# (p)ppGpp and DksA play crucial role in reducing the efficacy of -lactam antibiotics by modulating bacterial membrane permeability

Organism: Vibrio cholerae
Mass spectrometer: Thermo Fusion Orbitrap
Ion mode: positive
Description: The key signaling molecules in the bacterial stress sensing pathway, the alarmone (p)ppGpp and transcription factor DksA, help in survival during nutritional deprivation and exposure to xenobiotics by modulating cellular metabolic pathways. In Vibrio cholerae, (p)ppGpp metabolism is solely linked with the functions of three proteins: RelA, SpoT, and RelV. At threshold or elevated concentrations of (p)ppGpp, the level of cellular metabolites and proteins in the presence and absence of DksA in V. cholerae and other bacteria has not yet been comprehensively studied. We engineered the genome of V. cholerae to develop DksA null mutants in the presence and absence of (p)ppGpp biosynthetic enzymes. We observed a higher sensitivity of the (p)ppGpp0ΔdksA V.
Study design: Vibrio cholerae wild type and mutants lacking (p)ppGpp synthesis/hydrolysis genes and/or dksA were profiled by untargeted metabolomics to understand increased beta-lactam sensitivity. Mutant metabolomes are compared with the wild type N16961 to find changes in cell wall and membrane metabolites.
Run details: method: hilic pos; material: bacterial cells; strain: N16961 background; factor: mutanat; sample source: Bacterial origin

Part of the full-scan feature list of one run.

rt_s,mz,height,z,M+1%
105,893.0064,1.1e4,-,-
105,895.0031,1.1e4,-,-
105,301.1145,5.7e3,-,-
105,314.3418,5.2e3,-,-
107,340.1253,1.2e4,-,-
107,90.0551,1.1e4,-,-
107,571.9914,9.5e3,-,-
107,274.2309,8.0e3,-,-
107,94.0322,7.8e3,-,-
107,116.0529,5.9e3,-,-
109,343.2956,2.1e4,-,-
109,897.0002,5.0e3,-,-
109,318.1912,4.5e3,-,-
111,150.0550,3.4e4,-,-
111,265.1960,2.8e4,2,25
111,504.3481,1.4e4,2,78
111,156.9840,1.2e4,-,-
111,730.9989,1.0e4,-,-
111,111.0554,9.7e3,-,-
111,372.3474,5.2e3,-,-
112,741.9843,2.5e4,-,-
112,176.0917,1.8e4,-,-
112,91.9665,1.1e4,-,-
112,119.0856,9.8e3,-,-
112,312.0960,6.9e3,-,-
112,281.1385,6.9e3,-,-
112,456.5187,6.6e3,-,-
112,220.2174,6.3e3,-,-
112,989.5467,6.2e3,-,-
112,991.5434,5.6e3,-,-
112,445.1203,4.9e3,-,-
112,537.1657,4.5e3,-,-
114,251.1503,9.3e3,-,-
114,158.0812,8.8e3,-,-
114,680.9937,7.2e3,-,-
114,564.3382,6.4e3,-,-
114,846.4427,6.0e3,-,-
114,403.5152,5.0e3,-,-
114,376.3423,4.5e3,-,-
116,358.9799,6.4e4,-,-
116,170.0812,1.8e4,-,-
116,232.2272,7.5e3,-,-
116,252.9732,5.5e3,-,-
116,884.0392,5.4e3,-,-
116,348.3110,5.2e3,-,-
116,251.2047,5.2e3,-,-
116,323.2987,4.8e3,-,-
116,137.1326,4.7e3,-,-
118,356.9826,2.0e4,-,-
118,377.0137,5.4e3,-,-
118,368.2415,5.0e3,-,-
118,219.2085,4.8e3,-,-
118,138.0492,4.5e3,-,-
119,562.5250,4.2e4,-,-
119,561.5265,3.1e4,-,-
119,362.7590,1.9e4,-,-
119,307.9735,1.5e4,-,-
119,482.3242,1.2e4,-,-
119,494.3243,1.0e4,-,-
119,350.5121,9.7e3,-,-
119,108.9930,9.5e3,-,-
119,161.0921,9.0e3,-,-
119,559.5295,7.5e3,-,-
119,661.0620,7.3e3,-,-
121,360.9772,4.0e4,-,-
121,627.9907,7.1e3,-,-
121,280.1625,5.8e3,-,-
121,144.0656,5.4e3,-,-
121,623.9962,5.2e3,-,-
123,362.9740,1.5e4,-,-
123,518.2646,1.5e4,-,-
123,521.9836,8.6e3,-,-
123,519.9863,8.4e3,-,-
123,260.0741,5.9e3,-,-
123,694.9238,5.4e3,-,-
123,466.9835,5.1e3,-,-
123,496.0610,4.8e3,-,-
123,345.0029,4.5e3,-,-
125,728.0052,3.6e4,-,-
125,139.0503,3.0e4,-,-
125,883.5401,2.9e4,-,-
125,819.0735,2.9e4,-,-
125,492.2488,2.3e4,-,-
125,305.9764,2.0e4,-,-
125,560.5281,1.9e4,-,-
125,360.3626,1.8e4,-,-
125,566.5191,1.5e4,-,-
125,246.0973,1.4e4,-,-
125,726.5276,1.4e4,-,-
125,264.1078,1.2e4,-,-
125,727.5259,1.1e4,-,-
125,411.9831,8.8e3,-,-
125,578.5622,7.3e3,-,-
127,723.5319,3.0e4,-,-
127,552.5587,2.2e4,-,-
127,363.5535,2.1e4,-,-
127,881.5431,1.4e4,-,-
127,303.9793,1.3e4,-,-
127,525.5589,1.1e4,-,-
127,606.3697,9.4e3,-,-
